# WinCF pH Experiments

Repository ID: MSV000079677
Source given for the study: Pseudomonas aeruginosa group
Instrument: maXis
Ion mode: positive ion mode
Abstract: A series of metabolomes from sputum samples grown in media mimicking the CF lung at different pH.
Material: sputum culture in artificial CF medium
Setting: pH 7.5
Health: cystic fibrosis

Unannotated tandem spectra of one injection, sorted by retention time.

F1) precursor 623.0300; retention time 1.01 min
strong (>30%): 623.0297 540.0031
medium (5-30%): 331.9470 133.9864 233.0781 541.0196 619.8256 411.8682 621.0535 351.1060 523.2586 134.0324 404.0633 478.9637 433.1910 414.9681 491.0501 493.9881

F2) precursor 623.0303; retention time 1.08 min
strong (>30%): 623.0300 540.0126
medium (5-30%): 477.9789 291.9382 417.0037 398.8423 406.8936 315.3347 328.9662 620.8253 492.9377 539.2529 311.9376 268.9836 601.1975 358.1623 559.0095 324.9156

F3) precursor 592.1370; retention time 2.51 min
strong (>30%): 136.0604
medium (5-30%): 112.0519 152.0550 492.0705 216.0886 126.0635 412.0341 137.0605 192.0658 590.2671 112.0773 197.0927 445.7172 232.0749 305.0391 308.0774 314.0736 153.0623

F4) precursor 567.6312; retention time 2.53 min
strong (>30%): 216.0878 112.0508 136.0638
medium (5-30%): 113.0526 492.0670 192.0829 385.0729 323.0682 152.0544 332.0749 421.4479 556.2888 247.0625 290.0528 226.0849 387.1508 394.0887 483.0566

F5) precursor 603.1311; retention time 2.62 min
strong (>30%): 152.0553 136.0624
medium (5-30%): 112.0499 216.0907 161.0558 204.0830 127.0431 483.3866 207.1013 188.0979 243.1513 232.0801 385.0895 465.2442 305.0473 161.0788 385.0115 211.1197

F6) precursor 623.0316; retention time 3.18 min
strong (>30%): 623.0284 540.0074 120.0820
medium (5-30%): 515.7562 246.0480 492.6594 173.9838 292.1317 492.5844 174.0895 243.1631 126.0553 299.1449 538.9619 166.0687 469.6523 129.1016 325.1986

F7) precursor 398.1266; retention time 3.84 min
strong (>30%): 207.0321 225.0415 189.0198
medium (5-30%): 208.0335 226.0481 243.0529 223.0022 275.0716 237.0432 207.0779 215.0800 183.9994 190.0249 122.0233 196.1560 266.0655 294.9688 243.1353

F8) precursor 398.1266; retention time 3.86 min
strong (>30%): 225.0409 207.0309 189.0218
medium (5-30%): 243.0634 123.0862 327.0189 208.0334 248.0614 176.0694 179.0811 190.0277 310.9872 110.0725 100.9879 312.1520 139.0096 223.1656 225.2760

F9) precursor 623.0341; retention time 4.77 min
strong (>30%): 623.0334 540.0021 339.2488 305.0825 314.9646 521.6152 245.1389 491.1835 450.0001 337.1980 338.1112 443.1908 326.1894 244.0943 444.3423 359.8125 478.0301 601.8176

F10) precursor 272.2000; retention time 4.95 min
strong (>30%): 272.2011 159.0690 172.0764
medium (5-30%): 185.0784 184.0735 173.0838 257.7138 205.0380 136.0085 270.1196 270.1772 160.0752 161.0736 119.0902 149.0658 121.1030 123.0819 150.0673

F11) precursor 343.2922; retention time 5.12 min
strong (>30%): 244.1689 240.2319 241.2320
medium (5-30%): 139.0327 225.0488 109.1026 131.0847 245.2130 217.1574 98.9823 241.2603 267.0991 95.0846 165.0634 255.0302 154.9988 235.1645 189.1729

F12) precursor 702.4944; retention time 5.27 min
strong (>30%): 288.2892 184.0727
medium (5-30%): 289.2910 275.1145 278.9988 565.0953 156.0227 187.1119 437.2075 135.0816 216.1395 438.1910 150.0262 543.1002 445.1171 275.0716 447.0315 261.9429

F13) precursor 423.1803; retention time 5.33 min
strong (>30%): 142.9383
medium (5-30%): 131.8622 133.9820 294.9041 144.9375 125.0745 198.0734 109.0675 341.2138 280.9814 111.0716 321.2964 420.2943 179.0997 359.2242 363.1947 320.1786 253.1454

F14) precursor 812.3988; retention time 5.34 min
strong (>30%): 303.2270 417.1598
medium (5-30%): 298.2754 435.1640 184.0748 418.1635 304.2334 281.2451 299.2789 437.1871 263.2362 401.2072 316.2832 183.1283 282.2525 322.2498 321.2408 361.1368

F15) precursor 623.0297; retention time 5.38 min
strong (>30%): 623.0320 282.2724 558.0133 303.2294 504.0504 221.1331 288.2869 175.0658 244.9612 175.0921 241.9435 205.0919 184.0709 541.0190 208.1090 368.2502 322.2982 371.9787

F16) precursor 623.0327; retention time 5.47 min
strong (>30%): 623.0280 282.2772 264.2693 283.2802 133.0150 438.2010
medium (5-30%): 540.0082 143.1030 393.9690 312.2537 390.9188 481.0111 421.4196 541.0408 287.9308 299.3101 145.0548 273.1333

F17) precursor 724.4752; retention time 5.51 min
strong (>30%): 437.1938
medium (5-30%): 438.1989 439.1938 310.2708
weak (<5%): 440.2015 436.8941 341.2999 311.2782 410.0072 308.1996 409.1812 142.9485 435.1633 351.1214 184.0777 314.1852 328.9160 379.7054

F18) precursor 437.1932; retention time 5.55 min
strong (>30%): 437.1914
medium (5-30%): 303.1205 304.1212 434.7613 348.2186 129.0674 99.0162 95.0901 259.1053 305.1317 112.1152 120.0856 184.0711 137.0875 223.1746 344.1024 119.0866 279.9961

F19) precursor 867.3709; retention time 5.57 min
strong (>30%): 453.1681 454.1736
medium (5-30%): 455.1693 437.1990 456.1908 439.2408 122.0520 453.2553 445.0631 453.3880 244.2558 412.4582 536.0548 203.1241 312.2914 187.1366 458.0077 119.0815

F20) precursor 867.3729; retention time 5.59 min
strong (>30%): 453.1656 454.1715
medium (5-30%): 455.1644
weak (<5%): 455.2853 438.1875 453.0961 456.2877

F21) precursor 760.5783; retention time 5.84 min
strong (>30%): 184.0726
medium (5-30%): 437.1944 185.0780 374.8638 138.0504 321.3286 566.4055 203.1212 525.0480 224.0574 134.0764 278.2194 98.9805 340.2929 100.9181 175.8822 482.5385 499.8380

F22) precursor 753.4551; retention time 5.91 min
strong (>30%): 437.1894 339.2448 438.1913
medium (5-30%): 184.0695 337.2329 301.1457 338.2305 438.2975 339.3133 282.3221 341.2927 312.2394 533.1677 297.2433 236.7646 286.1929 341.3603 473.2086

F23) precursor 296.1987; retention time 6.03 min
strong (>30%): 159.0666 184.0746 172.0754 185.0818
medium (5-30%): 210.0837 173.0789 186.0864 174.0822 105.0774 160.0742 282.3256 173.0152 107.0981 296.1999 133.0953 213.1139 199.1042 108.0444

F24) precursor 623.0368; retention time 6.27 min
strong (>30%): 623.0341 519.3891 300.2851 518.2482 133.0933 285.2281 175.0742 124.9548 493.2082 524.3887 319.2161 184.0714 351.2972 205.0782 343.2996 504.3195 257.9951 281.9457

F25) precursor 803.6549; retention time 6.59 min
strong (>30%): 184.0722
medium (5-30%): 504.3038 185.0823 186.2344 671.3408 171.1375 605.3760 104.1137 133.0859 407.2981 186.1038 217.0725 387.2444 502.2872 505.3142 515.1961 125.0032 450.1675

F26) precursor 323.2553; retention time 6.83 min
strong (>30%): 159.0687 185.0794 97.1207 97.0835
medium (5-30%): 150.0943 213.1172 109.1033 172.0781 189.0286 109.0843 145.1068 172.9737 119.0903 173.0840 158.0557 139.0683 210.0853 216.1429

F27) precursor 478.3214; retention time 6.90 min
strong (>30%): 478.3230
medium (5-30%): 191.1030 345.2367 252.1252 428.2047 166.0844 341.2986 303.2542 167.1415 184.0740 293.2443 359.1869 449.3088 114.0897 167.1620 231.1496 341.3269 355.9768

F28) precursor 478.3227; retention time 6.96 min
strong (>30%): 478.3232
medium (5-30%): 434.2653
weak (<5%): 104.1039 317.2762 326.3390 378.3004 120.0837 152.1003 163.1034 191.1828 147.0536 359.1984 281.0251 399.3833 313.2316 341.2979 417.1670 457.1760

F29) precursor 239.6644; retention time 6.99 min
strong (>30%): 218.1348 199.0540 109.0697 203.1214 225.1479
medium (5-30%): 201.1178 122.1026 138.0621 204.1083 170.1098 95.0794 132.0450 213.8577 149.1387 208.0921 106.0722 107.0551 194.8029

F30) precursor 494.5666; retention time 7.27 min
strong (>30%): 494.5622
medium (5-30%): 270.3178 283.1713 375.3328 301.2111 363.1689 133.0863 324.2743 359.1897 241.2666 279.1945 271.3128 117.0855 443.8218 97.0753 128.0462 304.8061 312.3377

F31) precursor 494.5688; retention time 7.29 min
strong (>30%): 140.0685 133.0862 363.1782 353.3636 477.4475 228.2303 214.0495 341.1331 298.3173 444.2289 376.2659 215.0860 224.0187 301.1353 149.0609 478.3340 492.3645 155.0164

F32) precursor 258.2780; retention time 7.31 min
strong (>30%): 175.0602 147.0654
medium (5-30%): 176.0693 189.0842 175.1132 159.0841 171.0026 201.1697 183.1175 186.0515 146.1147 200.1067 188.0790 241.1156 190.0792 119.0684 133.0930 159.0440

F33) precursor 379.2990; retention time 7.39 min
strong (>30%): 182.0796 251.0461 232.0768 173.1382 189.1268 322.3448 149.1336 125.0014 135.1174 135.0794 181.9950 339.2194 109.1008 153.0749 297.2197 193.1555 297.1580 268.2932

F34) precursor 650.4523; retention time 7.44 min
strong (>30%): 184.0729
medium (5-30%): 509.4592 581.2471 349.2784 379.2719 243.2162 637.2940 263.2478 387.2297 496.3747 554.3270 306.2556 301.2945 265.2479 124.0143 349.3992 263.2091 184.7892

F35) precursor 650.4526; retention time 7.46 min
strong (>30%): 184.0709
medium (5-30%): 509.4567 581.2412 637.3015 510.4556 637.3143 321.2170 119.0855 391.2797 109.1026 124.1246 239.2452 325.2878 508.5042 582.2458 264.2510 347.2464 508.9167

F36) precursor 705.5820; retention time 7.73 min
strong (>30%): 184.0732
medium (5-30%): 566.5437 185.0749 339.2847 564.5372
weak (<5%): 563.5168 565.5238 265.2482 349.2824 561.4919 340.2936 364.2439 562.4960 567.5673 379.2717 104.1019 151.0798 153.1317

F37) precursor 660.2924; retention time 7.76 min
strong (>30%): 660.2844 184.0723 502.5038 379.2825 264.2688 377.2310 378.3011 350.3289 520.5076 379.2421 453.4604 405.3401 522.5263 524.5796 247.3005 282.2894 502.0585 119.0838

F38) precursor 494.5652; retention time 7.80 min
strong (>30%): 494.5639
medium (5-30%): 140.0668 270.3075 436.3124 122.1024 430.3581 323.3411 294.1841 204.0173 491.8394 323.2446 343.2213
weak (<5%): 130.0605 322.3365 139.0517 424.9403 265.1052 345.3236

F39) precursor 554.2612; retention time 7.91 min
strong (>30%): 554.2692 332.2338 302.2645 184.0711 289.1365 183.0235 144.9901 209.0996 272.3063 301.1288 486.4676 273.1467 328.2351 420.3189 264.2743 109.1039 281.2814 479.3563

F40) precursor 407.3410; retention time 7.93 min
strong (>30%): 407.3415 184.0717
medium (5-30%): 405.3356 264.2700 405.2911 149.0243 185.0768 182.0835 277.2123 217.1871 170.9118 123.0289 151.1528 251.0624 167.1156 133.0655 332.0381 133.0885

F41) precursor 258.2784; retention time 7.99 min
strong (>30%): 175.0640 188.0670
medium (5-30%): 147.0684 99.0478 121.1029 144.0820 145.1026 185.1027 187.0631 146.0620 195.1164 186.0491 176.0625 198.0874 202.0850 189.0724 132.0426 92.0570

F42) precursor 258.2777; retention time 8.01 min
strong (>30%): 175.0623
medium (5-30%): 147.0664 188.0729 146.0655 256.2768 214.1282 176.0690 146.8945 95.0882 117.0750 189.0790 163.0551 186.0596 148.0753 225.0465 200.1014 200.0764 185.0947

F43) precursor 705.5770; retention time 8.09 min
strong (>30%): 184.0727
medium (5-30%): 566.5527 564.5330 185.0748 567.5569
weak (<5%): 561.4825 565.5361 339.2973 138.0550 340.2934 563.5378 348.2857 349.2822 347.2670 185.0432 564.5881 562.4818 178.0558

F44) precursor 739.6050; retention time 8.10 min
strong (>30%): 184.0730 381.2952
medium (5-30%): 382.2990 185.0771 186.0744 682.4759 683.4925 334.2841 736.5631 599.5439 383.1528 603.5382 681.4714 383.3053 104.1058 379.2756 191.1249 260.1597

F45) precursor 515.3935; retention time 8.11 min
strong (>30%): 515.3923
medium (5-30%): 512.5927 172.0701 159.0316 153.1290 399.3311 307.1920 396.2507 405.1716 361.3636 299.1522 189.0640 467.3855 232.0994 333.0930 254.1110 256.2703 277.1826

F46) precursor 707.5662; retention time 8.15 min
strong (>30%): 184.0721
medium (5-30%): 566.5476 564.5383 185.0758 567.5470 351.2890 568.5527 566.6165
weak (<5%): 563.5138 125.0007 563.5286 264.2867 381.2894 326.8674 365.2691 186.0841 565.5334 351.3406

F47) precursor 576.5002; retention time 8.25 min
strong (>30%): 298.3098 576.4987 219.1758
medium (5-30%): 91.0593 299.3225 381.2864 164.9410 389.3364 125.0233 335.2220 109.0176 229.0746 300.3150 123.1214 297.8845 319.2577 322.1625 366.3111

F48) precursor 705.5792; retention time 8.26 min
strong (>30%): 184.0725
medium (5-30%): 566.5462 564.5281 185.0756 561.4780 340.2949 339.2842 565.5412 567.5493
weak (<5%): 186.0745 563.5325 566.6208 155.1819 349.2161 344.3116 327.2913 562.4888 347.3390

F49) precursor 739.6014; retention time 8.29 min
strong (>30%): 184.0712 381.2954
medium (5-30%): 185.0762 382.2993 683.4888 383.2987 186.0785 599.4905 736.5681 600.5352 735.5775
weak (<5%): 125.0022 681.4998 267.7159 340.6507 159.0785 74.9516 119.1005

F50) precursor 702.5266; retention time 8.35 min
strong (>30%): 184.0733
medium (5-30%): 561.4895 564.5320 185.0751 339.2903 562.4949 563.5040 109.1011 340.2896 137.1414 401.7390 566.5555 364.2570 168.0708 347.1520
weak (<5%): 120.0926 563.5377 700.6011

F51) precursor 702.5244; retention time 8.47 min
strong (>30%): 184.0724
medium (5-30%): 339.2913 564.5331 561.4895 562.5032 263.2418 337.2686 185.0810 563.5097 364.2645 279.2674 563.4799 313.2590 313.2718 184.1045 351.1696 95.0842 111.1155

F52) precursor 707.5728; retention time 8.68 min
strong (>30%): 184.0728 566.5480
medium (5-30%): 185.0781 567.5581 564.5367 568.5587 565.5309 125.0015 646.5515 295.1746 166.0923 250.1316 123.8441 493.3674 205.1409 437.3773 566.6291 201.1068

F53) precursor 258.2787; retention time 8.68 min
strong (>30%): 175.0623 188.0729
medium (5-30%): 147.0683 146.0599 174.0525 186.0542 130.0716 112.0228 176.0682 202.0888 133.0533 162.0592 127.1216 175.1214 172.0847 189.0753 157.0627 230.1113

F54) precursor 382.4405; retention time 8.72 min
strong (>30%): 382.4377
medium (5-30%): 184.0753 214.2466 319.1840 296.1519 116.0322 239.2462 95.0806 163.1060 294.2837 130.1595 191.1747 151.1067 324.3184 125.0948 334.1174 173.0783 152.1003

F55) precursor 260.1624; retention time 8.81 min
strong (>30%): 175.0603 260.1626 176.0647
medium (5-30%): 188.0691 147.0669 146.0574 189.0746 159.0931 177.0428 162.0527 186.0426 202.0850 204.0983 131.0522 118.0612 163.0741 104.0483 133.0531

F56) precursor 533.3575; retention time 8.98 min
strong (>30%): 495.3001 138.0510 264.2682 473.3166 126.0565 520.5011
medium (5-30%): 204.0855 474.3224 144.0652 417.2540 186.0798 496.3207 521.5068 139.0708 191.1391 157.1998 308.1655 531.4376

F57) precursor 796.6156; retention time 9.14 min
strong (>30%): 184.0729
medium (5-30%): 185.0783 796.6198 261.1682 282.2799 260.1660 602.5882 264.2669 725.5642 184.1134 314.2245 184.0147 151.0969 219.1811 146.9821 794.6091 620.5935 481.4918

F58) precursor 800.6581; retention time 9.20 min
strong (>30%): 184.0729
medium (5-30%): 264.2682 219.1738 602.5766 620.5990 604.5956
weak (<5%): 321.2398 265.2739 603.5947 590.5850 185.0740 282.2716 659.6057 121.1031 782.6514 621.5989 444.3416 252.2706

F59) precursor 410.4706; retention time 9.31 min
strong (>30%): 410.4701
medium (5-30%): 186.2212 184.0740 265.3280
weak (<5%): 377.3529 167.7968 393.3426 113.1316 264.2677 404.7623 215.2574 408.3334 189.0087 158.1875 214.2541 265.2804 268.3054 138.1037

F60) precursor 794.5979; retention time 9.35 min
strong (>30%): 184.0728
medium (5-30%): 260.1662 185.0748 442.3040 441.2980 654.5260 186.0753 792.5602 734.5862 482.5316 494.5714 734.5302 108.0919 495.5726 737.5632 725.5694 473.4206 666.5016

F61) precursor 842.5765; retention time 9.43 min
strong (>30%): 184.0725
medium (5-30%): 840.7692 361.3021 839.6247 298.3095 219.1919 360.3339 131.0641 220.1773 207.9993 218.0574 255.1506 355.0722 184.0973 237.1774 362.2737 185.0747 219.1686

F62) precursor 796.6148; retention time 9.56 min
strong (>30%): 184.0726
medium (5-30%): 260.1666 602.5919 794.5974 185.0750 261.1665 590.5776 620.6001 264.2677 252.2848 111.1157 536.5031 361.2619 735.2375 385.3117 740.5021 409.2956 481.5104

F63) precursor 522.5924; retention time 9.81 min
strong (>30%): 522.5925 520.5746
medium (5-30%): 464.5265 480.5135 282.3158 270.2784 260.1640 256.2958 137.1364 474.3979 268.2929 433.2169 226.2617 269.3065 480.2302 99.1151 283.2521 150.0674

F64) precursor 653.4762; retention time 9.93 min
strong (>30%): 264.2654 653.4713 265.2717
medium (5-30%): 252.2654 282.2790 118.0833 337.2688 651.5186 308.3264 638.6169 497.4172 184.0786 314.1032 144.0736 163.0975 365.1927 469.3111 558.4698

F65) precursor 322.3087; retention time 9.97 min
strong (>30%): 322.3108
medium (5-30%): 107.0858 110.0558 137.0898 203.1778 237.1229 242.0642 171.0833 121.1007 124.0828 134.1039 278.1198 151.0783 208.1693 136.1187 239.1044 179.1024 236.2086

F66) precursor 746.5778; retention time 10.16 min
strong (>30%): 184.0742 605.5466
medium (5-30%): 124.0863 606.5632 667.2496 439.5051 703.4485 140.0639 603.5340 482.5237 175.0950 205.1690 125.0835 211.1166 314.3017 705.4641 742.6869 234.1481

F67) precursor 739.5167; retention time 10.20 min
strong (>30%): 164.0070 184.0708 260.1606 597.4939
medium (5-30%): 483.5505 599.5187 601.5235 537.6197 114.9189 363.4290 682.4563 598.4843 457.2437 415.2284 616.4650 497.4446 516.1217 123.0949

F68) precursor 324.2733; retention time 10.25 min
strong (>30%): 324.2729
medium (5-30%): 99.0136 283.3122 212.2272 142.0672 237.1201 107.0901 112.0216 175.0661 191.0756 226.0735 183.0559 123.0798 251.1099 137.1272 265.0798 297.1548
weak (<5%): 140.0663

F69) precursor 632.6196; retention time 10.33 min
strong (>30%): 629.3732 630.3757 629.4833
medium (5-30%): 438.5071 317.2061 630.4729 241.1918 495.4524 264.2647 412.2649 205.0553 351.3045 457.1761 127.1126 282.2939 242.9375 135.1351 337.2457

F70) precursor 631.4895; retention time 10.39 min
strong (>30%): 631.4880 313.2703
medium (5-30%): 337.2666 629.4474 124.0937 264.2736 296.1852 319.2272 628.3818 307.2124 570.3806 576.4999 309.0303 253.2052 110.0682 247.2124 258.2680 394.3728

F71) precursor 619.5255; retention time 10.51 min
strong (>30%): 521.2213 619.5237 523.2247
medium (5-30%): 335.0623 262.2456 577.2784 522.2292 107.0846 454.2300 282.2977 415.2346 315.0533 295.3026 580.3203 587.5349 227.0747 487.4395 616.5356

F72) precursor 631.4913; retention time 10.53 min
strong (>30%): 631.4899
medium (5-30%): 319.2183 264.2641 576.4748 231.2095 291.2388 173.1432 568.3080 97.1047 408.3541 376.1575 575.5097 540.5228 161.1288 235.1006 282.3254 313.2639 313.8748

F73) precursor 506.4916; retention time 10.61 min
strong (>30%): 250.2462 256.2674 492.5334 420.4174 279.2359 265.2651 264.2883 338.1009 139.1491 240.2596 268.2647 236.2373 375.3102 469.4510 228.2225 251.2527 258.3184 447.3073

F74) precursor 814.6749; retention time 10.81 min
strong (>30%): 184.0698 264.2664 616.6001 634.6165 617.6010 282.2762
medium (5-30%): 635.6035 252.2618 538.5902 796.6677 617.6533 604.5992 215.1492 618.6172 184.1107 452.5356 619.6161 288.1997
